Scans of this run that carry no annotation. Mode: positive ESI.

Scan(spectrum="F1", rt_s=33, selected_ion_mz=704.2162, m_z=[127.0372,145.0486,163.0604,185.0432,200.0440,203.0516,272.0655,281.0707,289.0945,325.1121,362.1000,363.1002,365.1055,366.1090,367.1073], abundance=[0.064,0.238,0.220,0.040,0.031,0.086,0.055,0.172,0.021,0.043,0.141,0.023,1.000,0.121,0.027])

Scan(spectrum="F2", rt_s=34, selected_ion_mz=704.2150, m_z=[127.0385,145.0490,163.0604,180.0847,185.0410,191.0384,200.0440,203.0536,281.0706,289.0866,325.1119,360.1520,362.0970,365.1057,366.1078], abundance=[0.073,0.119,0.123,0.021,0.047,0.036,0.035,0.078,0.112,0.020,0.030,0.022,0.116,1.000,0.115])

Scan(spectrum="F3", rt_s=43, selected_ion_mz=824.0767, m_z=[203.0521,204.0558,365.1052,479.0369,644.0118,645.0056], abundance=[1.000,0.112,0.115,0.055,0.438,0.047])

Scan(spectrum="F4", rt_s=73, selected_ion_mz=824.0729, m_z=[203.0522,204.0565,365.1080,644.0089,645.0185,646.0123], abundance=[1.000,0.097,0.028,0.406,0.103,0.022])

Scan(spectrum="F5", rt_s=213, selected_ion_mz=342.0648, m_z=[105.0340,106.0369,132.9732,137.0569,150.9788,151.9870,160.9924,167.0207,168.9966,170.9933,174.0011,179.0014,192.0082,194.0140,194.9764,197.0118,212.9813,215.0229,216.0273,217.9894,227.0099,233.0299,235.9982,236.9999,271.0492,319.0481], abundance=[0.520,0.058,0.038,0.040,0.119,0.053,0.193,0.035,0.048,0.039,0.044,0.399,0.062,0.037,0.044,0.698,0.052,1.000,0.077,0.060,0.035,0.033,0.171,0.047,0.052,0.065])

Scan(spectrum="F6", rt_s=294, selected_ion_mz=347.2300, m_z=[131.0016,149.0125,171.0014,189.0098,191.0170,202.1067,237.0267,255.0391,347.2310], abundance=[0.139,0.154,0.054,0.097,0.091,0.102,0.064,0.064,1.000])

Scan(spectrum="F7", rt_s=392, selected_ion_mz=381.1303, m_z=[203.0550,381.1316], abundance=[0.121,1.000])

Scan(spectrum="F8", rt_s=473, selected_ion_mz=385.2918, m_z=[184.0716,203.0524,236.2430,385.2934], abundance=[0.039,0.202,0.031,1.000])

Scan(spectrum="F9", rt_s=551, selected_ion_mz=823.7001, m_z=[184.0715,365.1049,423.2892,423.3449,424.3484,425.3541,561.4860,644.0061,687.6230], abundance=[0.211,0.337,0.051,1.000,0.274,0.083,0.095,0.043,0.042])

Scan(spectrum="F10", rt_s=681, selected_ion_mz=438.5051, m_z=[438.5043], abundance=[1.000])

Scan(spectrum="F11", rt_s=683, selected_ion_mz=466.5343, m_z=[466.5355], abundance=[1.000])

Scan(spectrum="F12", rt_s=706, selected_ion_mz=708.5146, m_z=[439.2006,440.2148,495.2666,496.2678,497.2755,551.3287,552.3314,553.3365,607.3926,608.3920,609.3962,663.4566,664.4570,665.4603,708.5081], abundance=[0.083,0.040,0.614,0.224,0.025,0.868,0.377,0.064,1.000,0.429,0.083,0.821,0.439,0.091,0.052])

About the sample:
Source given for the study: food metagenome
Instrument: maXis
Preparation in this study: Standard ethanol extraction of liquid foods; C18 reversed-phase UHPLC on a Bruker maXis Impact, positive polarity data-dependent MS/MS.
Extract: ethanol
Method: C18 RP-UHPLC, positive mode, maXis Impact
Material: Root_beer
Project: GFOP - Food - Plate8 normalLQ
